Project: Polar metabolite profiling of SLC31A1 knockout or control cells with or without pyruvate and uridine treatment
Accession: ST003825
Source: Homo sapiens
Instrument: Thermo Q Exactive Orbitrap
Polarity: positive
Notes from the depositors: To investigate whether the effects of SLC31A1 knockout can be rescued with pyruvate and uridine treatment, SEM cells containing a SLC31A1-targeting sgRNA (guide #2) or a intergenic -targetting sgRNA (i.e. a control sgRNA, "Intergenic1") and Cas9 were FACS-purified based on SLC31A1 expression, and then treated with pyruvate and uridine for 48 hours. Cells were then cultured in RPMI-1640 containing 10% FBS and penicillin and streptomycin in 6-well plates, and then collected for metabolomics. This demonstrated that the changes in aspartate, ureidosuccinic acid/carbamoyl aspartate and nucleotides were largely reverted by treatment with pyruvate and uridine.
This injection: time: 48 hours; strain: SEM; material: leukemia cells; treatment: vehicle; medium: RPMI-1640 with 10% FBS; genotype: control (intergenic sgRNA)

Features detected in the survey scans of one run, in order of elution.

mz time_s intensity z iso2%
272.087 215 3.7e4 - -
800.608 215 3.3e4 - -
230.066 217 3.5e5 1 -
178.050 217 8.1e4 - -
123.080 217 4.1e4 - -
482.404 217 3.8e4 - -
842.943 218 2.1e5 - -
215.066 218 1.2e5 - -
229.118 218 1.2e5 - -
179.081 218 1.0e5 - -
256.966 218 7.7e4 - -
233.085 218 7.6e4 - -
90.108 218 7.5e4 - -
445.725 218 5.0e4 - -
187.060 218 4.8e4 - -
140.090 218 3.6e4 - -
413.781 218 3.3e4 - -
150.112 220 3.0e5 - -
268.104 220 2.2e5 - -
265.062 220 9.3e4 - -
158.190 220 6.2e4 - -
147.055 220 4.9e4 - -
237.170 220 4.8e4 - -
141.139 220 3.4e4 - -
100.076 220 3.0e4 - -
258.074 221 2.1e5 - -
154.050 221 8.4e4 - -
294.226 221 3.7e4 - -
122.079 221 3.5e4 - -
180.102 221 3.4e4 - -
257.065 223 2.2e5 - -
142.122 223 3.2e4 - -
206.083 223 3.0e4 - -
257.091 224 2.0e5 1 -
90.108 224 7.5e4 - -
257.112 224 4.6e4 - -
342.100 224 4.3e4 - -
197.128 224 4.0e4 - -
259.081 226 4.2e5 1 -
133.076 226 1.8e5 - -
257.058 226 8.8e4 - -
681.476 226 4.2e4 - -
134.060 226 3.7e4 - -
203.062 226 3.7e4 - -
375.091 226 3.2e4 - -
266.113 227 4.0e4 - -
138.079 227 3.6e4 - -
270.097 229 1.2e5 - -
869.937 229 1.0e5 - -
449.980 229 4.9e4 - -
144.175 229 4.9e4 - -
428.949 229 4.0e4 - -
171.185 229 3.7e4 - -
90.091 229 3.6e4 - -
185.083 230 7.8e4 - -
356.107 230 4.7e4 - -
230.102 230 3.5e4 - -
151.086 232 2.8e5 1 -
341.096 232 2.1e5 - -
285.053 232 4.7e4 - -
169.086 232 3.6e4 - -
241.082 232 3.5e4 - -
403.303 232 3.3e4 - -
388.253 232 3.2e4 - -
371.313 232 3.2e4 - -
369.108 233 5.6e4 - -
294.116 233 4.0e4 - -
127.032 233 3.4e4 - -
89.996 234 3.5e5 - -
257.062 234 2.3e5 - -
445.108 234 1.0e5 - -
810.002 234 1.0e5 - -
269.076 234 8.4e4 - -
185.084 234 6.1e4 - -
228.087 234 4.0e4 - -
214.118 234 3.3e4 - -
168.123 234 3.2e4 - -
193.061 234 3.0e4 - -
146.045 236 6.7e4 - -
168.089 236 5.4e4 - -
257.054 236 4.7e4 - -
400.253 236 3.4e4 - -
172.097 236 3.4e4 - -
164.055 237 8.5e4 - -
137.059 237 5.8e4 - -
445.726 237 3.8e4 - -
131.060 237 3.7e4 - -
315.174 237 2.9e4 - -
262.092 239 3.9e4 - -
237.087 239 3.6e4 - -
185.165 239 3.4e4 - -
167.034 239 3.0e4 - -
175.148 239 2.8e4 - -
160.060 242 4.5e4 - -
438.377 242 3.2e4 - -
222.032 242 3.0e4 - -
89.995 243 1.4e5 - -
394.287 243 4.3e4 - -
210.133 243 4.1e4 - -
308.097 243 4.1e4 - -
164.082 243 3.6e4 - -
298.102 243 3.4e4 - -
403.303 243 3.2e4 - -
413.982 245 2.7e5 - -
414.222 245 5.0e4 - -
217.082 245 4.6e4 - -
338.341 245 3.4e4 - -
809.582 246 4.0e4 - -
785.581 246 3.3e4 - -
248.076 246 2.9e4 - -
256.969 248 5.5e4 - -
724.522 248 4.8e4 - -
904.584 248 4.4e4 - -
334.112 248 3.8e4 - -
240.142 248 3.3e4 - -
306.081 249 5.3e4 - -
252.098 249 4.4e4 - -
355.063 249 3.1e4 - -
215.074 249 3.0e4 - -
146.117 249 3.0e4 - -
286.091 251 1.8e5 - -
210.043 251 9.4e4 - -
218.138 251 8.1e4 - -
128.034 251 6.6e4 - -
347.107 251 4.6e4 - -
326.252 251 3.5e4 - -
115.050 251 3.1e4 - -
213.082 251 2.9e4 - -
173.092 252 3.9e5 1 -
203.055 252 1.9e5 - -
148.087 252 8.9e4 - -
262.201 252 4.9e4 - -
413.789 252 3.4e4 - -
797.618 252 3.3e4 - -
245.065 254 3.4e4 - -
281.099 254 3.4e4 - -
215.102 255 2.6e5 - -
90.108 255 2.0e5 - -
184.108 255 9.1e4 - -
246.097 255 6.7e4 - -
90.219 255 4.2e4 - -
207.124 255 3.5e4 - -
227.066 255 3.3e4 - -
120.065 257 4.3e5 - -
414.229 257 8.7e4 - -
380.963 257 5.7e4 - -
576.003 257 5.1e4 - -
110.060 257 2.8e4 - -
403.004 258 4.1e4 - -
180.065 258 3.9e4 - -
115.086 258 3.4e4 - -
243.097 260 3.6e4 - -
770.557 260 2.9e4 - -
174.057 261 4.1e4 - -
146.118 261 3.0e4 - -
212.103 263 2.1e5 - -
270.103 263 4.7e4 - -
791.556 263 3.8e4 - -
794.599 263 3.3e4 - -
766.529 263 3.2e4 - -
815.629 264 4.1e4 - -
193.133 264 3.1e4 - -
295.092 264 3.0e4 - -
706.532 265 4.1e4 - -
772.576 265 3.1e4 - -
256.082 265 3.0e4 - -
434.311 265 3.0e4 - -
414.220 265 3.0e4 - -
315.174 267 3.8e4 - -
196.080 267 3.1e4 - -
413.993 268 2.8e5 - -
241.155 268 1.4e5 - -
158.117 268 1.3e5 - -
414.979 268 3.3e4 - -
718.569 268 3.0e4 - -
230.113 270 1.0e5 - -
217.071 270 6.9e4 - -
229.154 270 4.3e4 - -
136.112 270 3.4e4 - -
388.253 270 3.2e4 - -
233.113 270 3.0e4 - -
187.180 271 1.6e5 - -
501.002 273 3.5e4 - -
373.123 273 3.2e4 - -
309.126 273 3.2e4 - -
121.069 273 3.2e4 - -
278.113 273 2.9e4 - -
225.196 273 2.9e4 - -
209.201 274 5.8e4 - -
264.078 274 4.3e4 - -
459.974 274 4.0e4 - -
351.009 274 3.7e4 - -
245.194 274 3.1e4 - -
288.071 274 2.9e4 - -
262.092 276 1.3e5 - -
187.108 276 8.8e4 - -
158.090 276 5.6e4 - -
228.232 276 3.7e4 - -
371.313 276 3.0e4 - -
114.055 277 3.0e4 - -
199.116 279 5.8e4 - -
205.071 279 4.2e4 - -
179.064 279 3.8e4 - -
116.071 279 3.6e4 - -
190.086 280 5.1e4 - -
176.121 280 4.7e4 - -
176.105 280 4.6e4 - -
562.055 280 4.3e4 - -
154.097 280 3.4e4 - -
193.159 280 3.3e4 - -
160.133 280 3.1e4 - -
88.076 282 3.9e5 - -
414.042 282 1.0e5 - -
810.033 282 7.9e4 - -
90.547 282 4.0e4 - -
283.175 282 3.9e4 - -
403.303 282 3.3e4 - -
388.252 282 3.3e4 - -
354.119 282 3.2e4 - -
432.278 282 3.2e4 - -
414.034 283 2.1e5 - -
217.140 283 1.0e5 - -
111.081 283 9.0e4 - -
413.781 283 8.0e4 - -
207.113 283 7.6e4 - -
152.107 283 6.7e4 - -
131.049 283 5.9e4 - -
173.038 283 4.7e4 - -
572.083 283 4.1e4 - -
118.065 285 1.2e5 - -
140.079 285 7.1e4 - -
103.054 285 6.1e4 - -
940.001 285 4.5e4 - -
273.119 285 4.2e4 - -
130.159 286 3.9e5 - -
128.101 286 3.0e5 - -
814.969 286 8.6e4 - -
319.019 286 5.0e4 - -
176.107 286 4.8e4 - -
91.054 286 3.5e4 - -
178.118 286 3.3e4 - -
85.028 286 3.2e4 - -
142.050 288 1.6e5 - -
810.003 288 1.2e5 - -
414.234 288 6.9e4 - -
413.959 288 6.3e4 - -
249.134 288 4.1e4 - -
157.170 288 3.2e4 - -
136.112 288 2.9e4 - -
214.032 289 4.2e4 - -
414.978 289 3.8e4 - -
169.085 289 3.0e4 - -
115.050 291 3.3e4 - -
128.143 291 3.1e4 - -
229.043 291 3.0e4 - -
130.159 292 4.3e5 1 -
413.775 292 5.9e4 - -
156.085 292 3.9e4 - -
198.055 292 3.5e4 - -
459.974 294 4.4e4 - -
350.985 294 4.0e4 - -
311.179 294 3.7e4 - -
90.547 294 3.5e4 - -
169.973 295 4.2e4 - -
414.227 296 1.0e5 - -
103.500 296 8.5e4 - -
396.978 296 8.4e4 - -
90.218 296 7.8e4 - -
103.955 296 3.3e4 - -
90.217 296 3.1e4 - -
395.993 296 3.0e4 - -
90.547 299 4.2e4 - -
417.996 301 7.6e4 - -
286.055 302 8.8e4 - -
179.081 302 8.4e4 - -
184.097 302 8.3e4 - -
240.086 302 7.1e4 - -
398.975 302 6.2e4 - -
288.071 302 4.6e4 - -
413.951 302 4.2e4 - -
247.092 304 2.2e5 - -
301.102 304 7.7e4 - -
243.061 304 5.8e4 - -
127.050 304 5.4e4 - -
332.097 304 4.2e4 - -
212.149 304 3.7e4 - -
160.097 304 3.4e4 - -
124.087 305 1.9e5 - -
202.107 305 1.7e5 - -
198.087 305 1.3e5 - -
245.095 305 7.0e4 - -
112.021 305 4.4e4 - -
438.377 305 4.1e4 - -
199.071 305 3.1e4 - -
454.054 307 2.9e5 1 -
215.066 307 2.4e5 - -
242.066 307 1.1e5 - -
309.126 307 1.0e5 - -
146.081 307 9.7e4 - -
493.119 307 6.5e4 - -
124.021 307 6.3e4 - -
226.132 307 5.8e4 - -
698.017 307 5.7e4 - -
620.059 307 3.7e4 - -
196.080 307 3.5e4 - -
275.076 308 3.1e5 1 -
157.061 308 1.6e5 - -
148.097 308 1.6e5 - -
304.065 308 1.5e5 - -
413.081 308 1.0e5 - -
403.003 308 9.9e4 - -
209.059 308 6.7e4 - -
157.097 308 4.6e4 - -
385.069 308 4.1e4 - -
298.102 308 4.1e4 - -
285.071 310 2.0e5 - -
176.092 310 1.0e5 - -
166.050 310 8.2e4 - -
140.107 310 7.7e4 - -
215.139 310 7.4e4 - -
329.060 310 6.0e4 - -
526.022 310 6.0e4 - -
136.022 310 5.4e4 - -
178.050 310 5.3e4 - -
227.139 310 4.9e4 - -
103.039 310 4.8e4 - -
157.043 310 4.4e4 - -
355.064 310 4.4e4 - -
90.547 310 4.0e4 - -
157.133 310 3.3e4 - -
142.086 310 3.3e4 - -
269.077 310 3.1e4 - -
544.033 311 2.7e5 1 -
337.030 311 1.8e5 - -
697.014 311 1.6e5 - -
271.038 311 1.3e5 - -
340.112 311 1.2e5 - -
144.102 311 1.0e5 - -
528.074 311 9.4e4 - -
403.097 311 5.1e4 - -
375.090 311 4.6e4 - -
241.082 311 4.5e4 - -
228.232 311 3.3e4 - -
306.081 311 3.2e4 - -
359.107 313 1.4e5 - -
188.055 313 1.0e5 - -
132.106 313 9.9e4 - -
129.066 313 9.7e4 - -
251.102 313 5.2e4 - -
274.103 313 4.5e4 - -
197.044 313 4.3e4 - -
295.210 313 4.3e4 - -
190.071 313 4.1e4 - -
200.092 313 3.5e4 - -
482.404 313 2.9e4 - -
86.060 314 3.4e5 - -
163.071 314 2.5e5 - -
313.102 314 1.4e5 - -
316.101 314 1.1e5 - -
180.146 314 7.8e4 - -
402.095 314 7.0e4 - -
127.087 314 6.4e4 - -
145.061 314 6.0e4 - -
134.081 314 5.6e4 - -
243.097 314 3.9e4 - -
185.056 314 3.9e4 - -
266.012 314 3.7e4 - -
164.055 316 1.6e5 - -
173.128 316 1.5e5 - -
209.092 316 1.3e5 - -
323.086 316 9.0e4 - -
284.041 316 7.8e4 - -
314.134 316 6.2e4 - -
278.113 316 5.0e4 - -
308.097 316 4.5e4 - -
198.185 316 4.4e4 - -
159.121 316 4.4e4 - -
870.939 316 4.4e4 - -
141.123 316 3.7e4 - -
386.118 316 3.7e4 - -
810.594 316 3.6e4 - -
371.314 316 3.3e4 - -
196.126 316 3.3e4 - -
138.116 317 3.7e5 - -
288.107 317 8.1e4 - -
317.097 317 4.8e4 - -
128.034 317 4.4e4 - -
128.143 317 3.7e4 - -
206.102 319 2.8e5 - -
215.055 319 1.8e5 - -
362.079 319 1.4e5 - -
174.057 319 1.1e5 - -
205.090 319 7.4e4 - -
274.092 319 6.4e4 - -
385.086 319 5.2e4 - -
250.988 319 4.4e4 - -
327.118 319 4.3e4 - -
328.101 319 4.0e4 - -
271.093 319 4.0e4 - -
384.085 319 3.6e4 - -
